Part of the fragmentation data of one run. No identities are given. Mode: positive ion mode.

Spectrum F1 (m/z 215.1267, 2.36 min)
m/z | Intensität
:--- | :---
125.068 | 70
144.967 | 43
155.001 | 48
213.109 | 100
213.161 | 47
213.202 | 72

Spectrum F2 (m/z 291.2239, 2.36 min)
m/z | Intensität
:--- | :---
98.097 | 27
137.061 | 32
140.095 | 11
158.118 | 38
159.120 | 36
160.130 | 73
190.944 | 31
196.915 | 34
235.054 | 32
267.956 | 33
273.022 | 31
273.218 | 100
274.210 | 29
289.123 | 27
289.216 | 46
289.302 | 26
291.223 | 57

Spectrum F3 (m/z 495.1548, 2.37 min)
m/z | Intensität
:--- | :---
142.940 | 16
159.144 | 3
173.983 | 13
195.068 | 11
226.956 | 8
239.089 | 11
258.888 | 10
265.098 | 11
295.857 | 13
306.946 | 8
340.865 | 6
353.436 | 12
360.051 | 11
372.161 | 8
376.214 | 4
376.265 | 4
380.006 | 14
400.858 | 9
403.684 | 5
405.949 | 10
407.245 | 9
407.498 | 11
415.272 | 12
423.912 | 10
434.946 | 15
450.917 | 13
459.813 | 11
460.961 | 6
471.107 | 7
471.781 | 14
475.136 | 11
493.130 | 9
495.148 | 100

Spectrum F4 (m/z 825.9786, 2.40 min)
m/z | Intensität
:--- | :---
387.819 | 65
417.484 | 29
455.484 | 75
480.936 | 67
496.157 | 92
501.860 | 29
543.053 | 71
565.013 | 27
570.941 | 51
582.788 | 76
591.079 | 59
629.774 | 37
629.849 | 86
632.679 | 25
635.108 | 35
642.108 | 39
651.089 | 100
690.807 | 53
692.471 | 47
693.953 | 43
694.011 | 71
694.750 | 67
717.848 | 39
728.727 | 59
729.705 | 25
739.050 | 55
743.118 | 53
743.367 | 43
743.677 | 51
749.935 | 100
757.014 | 53
758.855 | 82
784.880 | 73
789.849 | 98
822.018 | 71
823.622 | 45

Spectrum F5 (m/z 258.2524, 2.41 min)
m/z | Intensität
:--- | :---
112.066 | 23
113.960 | 66
126.893 | 91
135.119 | 84
181.056 | 66
189.035 | 44
195.115 | 61
199.973 | 100
217.970 | 73
222.146 | 83
237.223 | 75
239.155 | 89
241.211 | 55
256.123 | 56
256.263 | 70

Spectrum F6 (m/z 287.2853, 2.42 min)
m/z | Intensität
:--- | :---
103.072 | 52
113.059 | 63
145.094 | 58
153.062 | 75
174.145 | 42
201.182 | 49
223.242 | 42
247.006 | 11
265.075 | 35
269.179 | 46
269.258 | 14
285.279 | 100

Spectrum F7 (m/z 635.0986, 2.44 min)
m/z | Intensität
:--- | :---
187.008 | 26
190.927 | 4
249.033 | 24
251.072 | 37
258.261 | 4
259.859 | 26
265.163 | 34
277.098 | 22
279.112 | 38
372.849 | 36
377.412 | 17
409.191 | 21
419.214 | 24
437.223 | 22
466.992 | 14
477.351 | 29
507.156 | 5
518.438 | 10
531.826 | 8
538.158 | 27
539.180 | 100
541.167 | 32
541.765 | 10
553.841 | 10
553.892 | 15
561.839 | 24
575.858 | 21
576.818 | 35
635.093 | 21

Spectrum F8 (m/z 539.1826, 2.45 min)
m/z | Intensität
:--- | :---
177.086 | 46
277.094 | 81
294.845 | 75
309.118 | 83
354.942 | 36
380.949 | 57
383.926 | 90
392.788 | 21
419.218 | 76
422.234 | 62
429.119 | 75
433.934 | 71
437.893 | 10
438.231 | 64
447.944 | 48
459.287 | 68
460.231 | 54
462.009 | 64
464.853 | 41
480.966 | 33
480.997 | 71
482.241 | 62
489.487 | 78
491.051 | 38
491.232 | 60
494.257 | 44
501.012 | 95
507.483 | 86
510.020 | 100
510.146 | 75
519.020 | 97

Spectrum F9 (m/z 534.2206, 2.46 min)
m/z | Intensität
:--- | :---
154.076 | 16
251.097 | 26
251.161 | 29
253.246 | 13
276.704 | 12
277.214 | 3
303.033 | 16
311.948 | 24
315.918 | 16
412.192 | 18
437.236 | 100
437.710 | 9
438.235 | 13
454.202 | 21
473.940 | 9
509.170 | 11
517.191 | 18
525.932 | 12

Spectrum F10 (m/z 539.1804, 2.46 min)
m/z | Intensität
:--- | :---
195.063 | 21
215.965 | 19
217.794 | 17
246.921 | 19
248.902 | 16
263.003 | 17
273.930 | 18
298.884 | 19
303.813 | 16
339.940 | 16
340.913 | 24
345.044 | 23
354.058 | 26
371.168 | 25
384.067 | 14
419.226 | 72
434.971 | 16
437.232 | 15
440.249 | 18
445.093 | 14
445.807 | 23
453.058 | 22
459.271 | 18
469.041 | 16
472.521 | 22
480.500 | 25
489.060 | 21
498.498 | 54
498.989 | 33
499.665 | 26
507.505 | 20
508.001 | 22
519.046 | 32
519.957 | 19
527.009 | 18
539.177 | 100

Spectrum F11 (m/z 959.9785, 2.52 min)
m/z | Intensität
:--- | :---
378.350 | 5
447.788 | 27
462.783 | 50
466.876 | 38
521.869 | 32
535.844 | 36
568.111 | 33
572.920 | 38
590.006 | 48
611.710 | 41
679.126 | 41
702.935 | 42
729.679 | 43
751.746 | 33
753.842 | 22
780.494 | 11
781.027 | 17
782.914 | 6
784.942 | 34
785.165 | 12
806.274 | 43
821.830 | 35
834.375 | 23
838.305 | 57
848.823 | 33
850.801 | 27
856.190 | 51
876.141 | 47
883.921 | 36
904.359 | 24
908.103 | 49
957.988 | 64
959.977 | 100

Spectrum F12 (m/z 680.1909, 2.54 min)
m/z | Intensität
:--- | :---
215.033 | 22
337.074 | 24
348.802 | 31
398.134 | 19
451.213 | 21
482.282 | 32
490.870 | 23
492.892 | 17
501.183 | 31
520.339 | 18
552.119 | 24
562.623 | 31
563.151 | 7
581.871 | 7
582.937 | 22
583.202 | 100
584.194 | 22
584.227 | 45
584.668 | 7
585.197 | 27
585.919 | 27
586.835 | 21
586.888 | 13
599.152 | 25
599.215 | 19
602.151 | 19
603.969 | 8
606.744 | 17
619.253 | 17
626.682 | 20
634.833 | 19
640.259 | 25
662.102 | 16
663.147 | 24
664.159 | 17
665.152 | 27

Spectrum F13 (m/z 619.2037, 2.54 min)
m/z | Intensität
:--- | :---
307.993 | 38
335.068 | 33
353.826 | 34
407.105 | 12
458.730 | 11
459.278 | 100
459.753 | 11
460.289 | 42
461.290 | 24
463.460 | 10
495.984 | 36
504.185 | 53
520.302 | 9
522.019 | 20
525.281 | 55
526.302 | 22
538.325 | 38
539.165 | 29
540.145 | 9
562.755 | 36
567.504 | 41
576.006 | 47
603.734 | 29
614.893 | 21

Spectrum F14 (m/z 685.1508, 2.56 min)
m/z | Intensität
:--- | :---
141.924 | 41
164.918 | 37
259.119 | 34
260.922 | 49
265.101 | 41
283.122 | 38
287.151 | 38
288.031 | 53
313.972 | 38
398.166 | 34
401.225 | 39
434.116 | 33
445.244 | 96
462.239 | 32
477.142 | 32
478.129 | 38
483.934 | 46
520.316 | 34
548.366 | 41
548.878 | 38
559.017 | 39
563.179 | 38
565.178 | 100
583.826 | 32
584.230 | 50
585.187 | 32
586.198 | 37
593.141 | 33
593.148 | 32
595.242 | 40
596.048 | 37
597.103 | 33
629.000 | 59
629.629 | 48
641.205 | 47
654.398 | 38

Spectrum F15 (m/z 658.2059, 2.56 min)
m/z | Intensität
:--- | :---
201.010 | 41
233.067 | 42
269.101 | 37
278.989 | 30
287.998 | 25
321.120 | 22
353.833 | 34
358.241 | 35
383.872 | 19
435.199 | 48
437.248 | 29
449.959 | 40
481.258 | 100
481.309 | 33
482.263 | 22
483.264 | 32
483.308 | 43
487.007 | 24
494.739 | 44
560.825 | 11
561.219 | 22
562.193 | 25
563.203 | 25
565.387 | 22
577.186 | 18
578.179 | 37
578.942 | 24
601.155 | 33
608.078 | 21
615.243 | 29
617.891 | 13
622.505 | 22

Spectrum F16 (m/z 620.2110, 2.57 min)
m/z | Intensität
:--- | :---
173.084 | 36
248.914 | 31
259.080 | 29
275.946 | 22
297.939 | 37
311.955 | 26
329.186 | 18
329.977 | 31
351.151 | 28
384.324 | 21
389.145 | 30
399.075 | 17
451.052 | 32
452.135 | 21
458.005 | 42
459.286 | 100
460.288 | 44
460.321 | 35
462.993 | 15
489.953 | 26
500.706 | 15
504.466 | 32
511.017 | 24
525.281 | 39
526.278 | 18
529.034 | 21
538.024 | 35
539.160 | 29
547.532 | 48
555.945 | 24
559.126 | 29
562.962 | 35
565.453 | 19
571.468 | 18
575.266 | 22
598.007 | 23

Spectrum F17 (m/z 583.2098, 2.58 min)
m/z | Intensität
:--- | :---
199.088 | 11
218.146 | 9
239.896 | 10
248.036 | 11
262.967 | 13
285.864 | 8
286.877 | 12
287.148 | 13
309.031 | 12
326.354 | 16
327.077 | 11
329.940 | 4
331.178 | 13
363.131 | 12
445.118 | 9
446.109 | 11
449.929 | 6
463.258 | 10
479.475 | 6
480.983 | 9
481.250 | 11
481.285 | 10
482.272 | 9
483.006 | 7
483.281 | 8
492.140 | 10
503.298 | 17
503.305 | 10
503.326 | 9
504.327 | 11
510.684 | 4
516.795 | 4
521.873 | 9
539.225 | 8
583.202 | 100

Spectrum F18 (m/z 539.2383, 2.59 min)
m/z | Intensität
:--- | :---
124.988 | 60
307.152 | 39
342.922 | 43
359.062 | 33
374.988 | 38
390.929 | 52
411.945 | 34
415.263 | 21
421.053 | 45
435.158 | 51
435.880 | 32
451.500 | 52
454.876 | 60
459.002 | 28
459.274 | 98
459.308 | 40
459.446 | 23
460.286 | 37
461.290 | 83
465.093 | 24
466.089 | 30
471.202 | 40
480.487 | 100
483.168 | 47
484.209 | 33
489.490 | 43
493.227 | 40
498.482 | 53
498.988 | 46
499.304 | 43
500.679 | 21
502.934 | 19
507.492 | 53
508.025 | 79
525.922 | 22
537.313 | 26

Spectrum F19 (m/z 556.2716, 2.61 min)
m/z | Intensität
:--- | :---
131.957 | 53
169.954 | 37
178.957 | 37
210.881 | 39
215.977 | 48
256.913 | 27
276.879 | 45
294.217 | 53
303.192 | 37
319.005 | 36
328.980 | 35
341.935 | 25
355.868 | 34
365.988 | 29
387.228 | 27
404.936 | 27
410.948 | 51
436.782 | 22
441.891 | 37
442.812 | 33
450.461 | 45
458.815 | 14
459.282 | 31
475.574 | 22
476.301 | 100
476.332 | 47
477.173 | 25
477.302 | 48
480.512 | 13
481.258 | 54
509.196 | 41
510.009 | 31
510.086 | 42
515.904 | 29
523.229 | 29
536.488 | 39

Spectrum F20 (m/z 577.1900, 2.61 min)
m/z | Intensität
:--- | :---
189.018 | 13
280.853 | 13
311.730 | 5
318.885 | 10
385.862 | 15
399.063 | 11
415.267 | 11
421.139 | 6
436.030 | 17
442.146 | 7
459.237 | 9
472.062 | 18
476.126 | 7
479.222 | 4
480.207 | 10
481.262 | 100
481.376 | 12
481.747 | 5
482.267 | 31
483.262 | 18
487.978 | 7
492.149 | 4
495.678 | 5
497.225 | 10
514.721 | 16
517.356 | 11
533.033 | 9
539.192 | 9
554.130 | 9
557.550 | 10
558.293 | 6
559.573 | 7
561.224 | 38
562.221 | 15
563.214 | 9
571.934 | 13

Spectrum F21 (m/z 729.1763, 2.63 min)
m/z | Intensität
:--- | :---
125.940 | 60
241.106 | 56
265.097 | 40
265.901 | 49
274.088 | 56
283.115 | 39
332.054 | 58
441.201 | 52
445.239 | 65
446.239 | 60
457.903 | 57
465.878 | 53
472.304 | 58
477.133 | 54
479.056 | 45
489.267 | 100
503.255 | 54
509.933 | 42
545.917 | 57
565.187 | 80
565.221 | 47
569.325 | 47
572.001 | 51
573.906 | 61
609.216 | 75
610.209 | 45
625.213 | 51
628.226 | 73
628.905 | 48
629.251 | 48
630.221 | 46
633.259 | 54
641.129 | 54
643.060 | 47
648.278 | 58
650.524 | 46

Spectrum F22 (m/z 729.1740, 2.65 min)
m/z | Intensität
:--- | :---
135.003 | 7
158.085 | 9
212.975 | 8
243.124 | 10
265.113 | 8
276.892 | 8
283.108 | 18
292.873 | 10
309.124 | 11
317.032 | 10
341.140 | 9
370.049 | 8
433.101 | 8
435.028 | 9
445.229 | 8
466.110 | 9
473.091 | 8
488.245 | 8
489.270 | 12
505.257 | 8
505.445 | 10
522.341 | 9
526.227 | 9
560.952 | 10
565.107 | 9
570.308 | 8
581.179 | 8
584.484 | 7
609.207 | 16
628.213 | 9
628.246 | 11
629.227 | 14
634.992 | 7
647.201 | 9
725.979 | 8
729.166 | 100

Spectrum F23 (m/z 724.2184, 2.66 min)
m/z | Intensität
:--- | :---
175.050 | 22
189.050 | 26
229.101 | 18
283.112 | 21
283.148 | 24
345.066 | 16
361.029 | 15
363.882 | 16
389.097 | 15
399.472 | 19
409.831 | 17
414.938 | 16
427.097 | 15
438.043 | 18
459.215 | 15
463.262 | 21
467.266 | 17
479.884 | 23
503.268 | 15
503.300 | 19
525.319 | 18
527.296 | 16
565.364 | 16
609.227 | 25
612.531 | 15
627.228 | 100
628.223 | 49
628.306 | 19
629.221 | 27
632.552 | 15
637.195 | 19
643.186 | 15
643.221 | 16
644.196 | 16
687.190 | 17
688.179 | 17

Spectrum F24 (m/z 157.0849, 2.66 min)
m/z | Intensität
:--- | :---
95.970 | 50
106.987 | 45
112.075 | 33
113.964 | 32
116.972 | 100
117.977 | 35
125.001 | 36
141.083 | 42
141.954 | 39
155.117 | 36

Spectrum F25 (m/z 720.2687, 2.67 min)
m/z | Intensität
:--- | :---
233.066 | 52
284.902 | 32
290.824 | 27
312.858 | 28
321.202 | 41
332.994 | 34
347.153 | 22
363.020 | 22
371.823 | 22
391.460 | 52
391.771 | 27
412.890 | 28
521.568 | 44
524.253 | 34
525.289 | 100
526.290 | 46
527.004 | 28
527.314 | 24
527.502 | 34
531.164 | 23
545.912 | 25
568.200 | 37
605.241 | 49
618.519 | 43
621.214 | 29
624.158 | 27
624.287 | 30
625.063 | 28
627.177 | 34
627.227 | 74
628.246 | 28
640.177 | 31
642.429 | 27
652.871 | 25
687.176 | 46
688.184 | 34

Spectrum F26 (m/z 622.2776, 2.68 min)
m/z | Intensität
:--- | :---
136.006 | 14
189.039 | 15
205.016 | 16
239.089 | 18
297.077 | 7
341.236 | 12
446.230 | 6
489.860 | 3
516.062 | 9
517.998 | 12
520.923 | 14
525.288 | 100
525.347 | 14
526.292 | 70
527.273 | 5
527.620 | 4
530.055 | 12
544.226 | 11
546.815 | 9
558.245 | 22
577.209 | 22
586.761 | 8
605.264 | 10
606.523 | 16

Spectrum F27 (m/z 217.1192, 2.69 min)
m/z | Intensität
:--- | :---
132.101 | 74
140.949 | 64
151.966 | 100
157.026 | 93
157.076 | 52
174.994 | 38
176.929 | 64
180.954 | 21
192.890 | 81
212.911 | 78
215.088 | 86
215.126 | 88

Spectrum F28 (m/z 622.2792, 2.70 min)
m/z | Intensität
:--- | :---
189.041 | 15
232.899 | 15
233.070 | 12
247.951 | 12
283.169 | 9
287.140 | 12
295.101 | 7
307.381 | 6
315.175 | 5
330.946 | 6
342.034 | 11
413.036 | 13
413.901 | 14
463.253 | 10
494.783 | 6
505.315 | 8
520.174 | 10
523.196 | 9
523.834 | 3
524.937 | 3
525.290 | 100
526.292 | 35
527.306 | 23
527.630 | 8
527.689 | 4
528.649 | 9
533.198 | 9
541.259 | 6
541.292 | 8
548.058 | 12
556.479 | 9
570.921 | 10
578.448 | 5
598.951 | 14
602.599 | 12
603.190 | 10

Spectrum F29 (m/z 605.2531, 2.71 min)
m/z | Intensität
:--- | :---
175.060 | 45
212.105 | 49
227.988 | 37
268.967 | 53
289.021 | 55
304.976 | 65
336.883 | 40
342.999 | 47
343.349 | 51
355.166 | 21
365.854 | 36
368.722 | 44
399.858 | 49
448.162 | 51
465.942 | 41
503.005 | 43
515.930 | 30
517.609 | 13
518.741 | 15
522.328 | 35
525.281 | 100
526.283 | 44
526.392 | 11
527.159 | 10
527.255 | 24
528.270 | 35
528.617 | 38
528.832 | 15
529.070 | 15
530.545 | 34
533.299 | 23
540.963 | 27
548.952 | 49
563.259 | 39
569.424 | 45
587.142 | 29

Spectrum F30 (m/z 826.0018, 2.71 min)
m/z | Intensität
:--- | :---
282.085 | 42
389.961 | 46
392.078 | 90
456.966 | 54
476.164 | 39
478.046 | 100
516.821 | 54
530.958 | 88
606.572 | 51
607.690 | 69
619.063 | 53
640.938 | 49
648.688 | 58
656.506 | 68
665.428 | 80
669.170 | 69
676.877 | 42
691.224 | 31
693.942 | 83
714.838 | 68
717.170 | 66
723.156 | 46
737.843 | 78
758.892 | 63
767.175 | 47
771.601 | 81
781.210 | 85
787.021 | 27
790.827 | 73
809.197 | 54
820.425 | 59
822.992 | 63
823.438 | 54

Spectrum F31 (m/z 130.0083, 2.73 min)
m/z | Intensität
:--- | :---
113.936 | 65
113.966 | 46
119.006 | 36
120.911 | 13
128.066 | 48
130.007 | 100

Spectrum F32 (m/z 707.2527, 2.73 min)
m/z | Intensität
:--- | :---
177.120 | 21
195.788 | 29
280.930 | 7
309.188 | 19
311.990 | 19
341.354 | 5
417.053 | 28
430.789 | 7
431.260 | 26
461.820 | 18
467.937 | 19
470.083 | 10
471.573 | 6
493.063 | 20
508.011 | 14
529.089 | 13
547.327 | 100
548.336 | 28
550.333 | 11
559.172 | 15
574.202 | 23
590.382 | 25
600.530 | 19
609.953 | 13
612.309 | 14
613.408 | 6
614.344 | 15
616.832 | 12
627.219 | 17
648.293 | 20
688.470 | 11

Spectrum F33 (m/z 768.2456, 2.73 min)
m/z | Intensität
:--- | :---
105.012 | 17
187.029 | 22
303.112 | 20
312.855 | 18
321.120 | 28
376.029 | 17
467.094 | 23
491.063 | 26
533.291 | 24
538.822 | 16
545.238 | 20
551.306 | 17
552.295 | 20
565.168 | 23
567.707 | 24
570.084 | 17
571.287 | 22
576.937 | 16
581.112 | 17
592.947 | 22
596.917 | 19
609.209 | 17
609.241 | 20
640.590 | 18
651.282 | 21
651.854 | 19
653.236 | 43
669.247 | 20
671.254 | 100
672.261 | 28
693.219 | 19
700.462 | 19
731.228 | 26
732.039 | 17
738.421 | 22
766.591 | 17

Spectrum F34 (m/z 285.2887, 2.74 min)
m/z | Intensität
:--- | :---
101.060 | 93
133.097 | 72
168.106 | 22
187.173 | 100
189.138 | 24
220.214 | 52
224.966 | 49
243.997 | 90
244.997 | 85
247.181 | 61
258.018 | 63
260.928 | 72
262.973 | 66
283.279 | 63
285.285 | 75

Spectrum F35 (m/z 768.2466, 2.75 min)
m/z | Intensität
:--- | :---
221.080 | 24
319.979 | 37
351.161 | 28
391.149 | 20
453.951 | 24
457.707 | 28
521.180 | 29
533.287 | 24
539.474 | 35
551.295 | 50
552.319 | 29
555.062 | 34
558.076 | 38
569.329 | 39
584.195 | 24
585.465 | 26
608.376 | 29
613.348 | 41
614.976 | 31
636.010 | 29
645.186 | 22
650.260 | 28
653.241 | 80
671.246 | 100
672.194 | 24
672.262 | 85
673.258 | 66
676.028 | 22
677.922 | 24
680.572 | 27
691.229 | 29
727.105 | 27
731.206 | 22
732.189 | 26
733.175 | 31
735.823 | 29

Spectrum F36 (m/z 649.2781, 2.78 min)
m/z | Intensität
:--- | :---
224.069 | 28
228.929 | 21
329.344 | 7
339.217 | 7
376.036 | 13
388.866 | 12
421.008 | 14
425.076 | 17
466.458 | 24
475.170 | 20
510.139 | 12
513.962 | 7
514.057 | 5
560.947 | 18
563.996 | 19
565.343 | 9
568.124 | 12
569.315 | 100
570.321 | 62
571.325 | 16
571.420 | 15
573.105 | 16
573.296 | 10
573.667 | 6
582.431 | 11
597.520 | 14
609.427 | 10
610.036 | 16

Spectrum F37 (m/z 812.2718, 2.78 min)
m/z | Intensität
:--- | :---
458.921 | 29
483.412 | 25
491.253 | 33
560.891 | 38
562.711 | 39
615.315 | 52
625.302 | 36
635.378 | 20
641.976 | 26
649.788 | 21
671.055 | 30
688.663 | 31
715.276 | 100
716.286 | 40
717.288 | 25
718.289 | 21
719.266 | 20
725.839 | 26
737.243 | 30
738.946 | 21
747.968 | 31
749.144 | 32
751.897 | 32
753.649 | 33
758.283 | 29
759.917 | 23
760.246 | 34
761.003 | 31
776.955 | 24
780.331 | 24
782.127 | 23
795.222 | 56
796.259 | 28
809.249 | 21
809.547 | 25
809.998 | 33

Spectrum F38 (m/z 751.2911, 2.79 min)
m/z | Intensität
:--- | :---
157.081 | 21
245.943 | 13
265.905 | 11
364.766 | 12
397.883 | 14
419.120 | 20
462.761 | 16
474.806 | 14
478.446 | 17
481.965 | 14
517.889 | 12
548.337 | 12
560.518 | 19
569.187 | 14
579.937 | 18
583.114 | 19
584.157 | 12
591.364 | 100
592.361 | 20
608.695 | 14
610.897 | 14
613.324 | 13
616.882 | 12
629.448 | 18
641.320 | 13
654.774 | 13
658.378 | 14
659.190 | 18
659.262 | 14
665.032 | 12
668.501 | 20
671.235 | 12
671.276 | 12
689.003 | 13
711.954 | 30
713.945 | 24

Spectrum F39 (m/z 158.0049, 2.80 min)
m/z | Intensität
:--- | :---
97.995 | 26
106.942 | 11
106.988 | 100
107.992 | 22
108.858 | 10
113.964 | 26
114.010 | 19
116.975 | 86
117.975 | 21
125.000 | 49
128.947 | 19
130.960 | 17
131.950 | 31
138.041 | 27
139.112 | 31
140.951 | 18
140.975 | 24
141.957 | 51
142.118 | 23
149.988 | 18
156.098 | 19
158.004 | 40

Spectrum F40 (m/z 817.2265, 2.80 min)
m/z | Intensität
:--- | :---
212.984 | 8
341.030 | 10
392.109 | 8
404.835 | 9
419.242 | 12
432.923 | 11
441.828 | 12
533.299 | 10
553.226 | 12
560.698 | 9
567.199 | 14
577.307 | 11
578.333 | 16
579.338 | 8
609.206 | 9
634.421 | 8
645.060 | 9
653.281 | 9
657.312 | 9
670.014 | 17
685.815 | 9
694.629 | 8
697.263 | 16
698.251 | 10
699.266 | 8
702.074 | 9
716.272 | 13
717.260 | 16
717.268 | 15
724.366 | 9
725.244 | 9
741.463 | 10
781.082 | 11
796.337 | 10
802.030 | 9
817.216 | 100

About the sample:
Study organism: Homo sapiens
Instrument: maXis
Dataset: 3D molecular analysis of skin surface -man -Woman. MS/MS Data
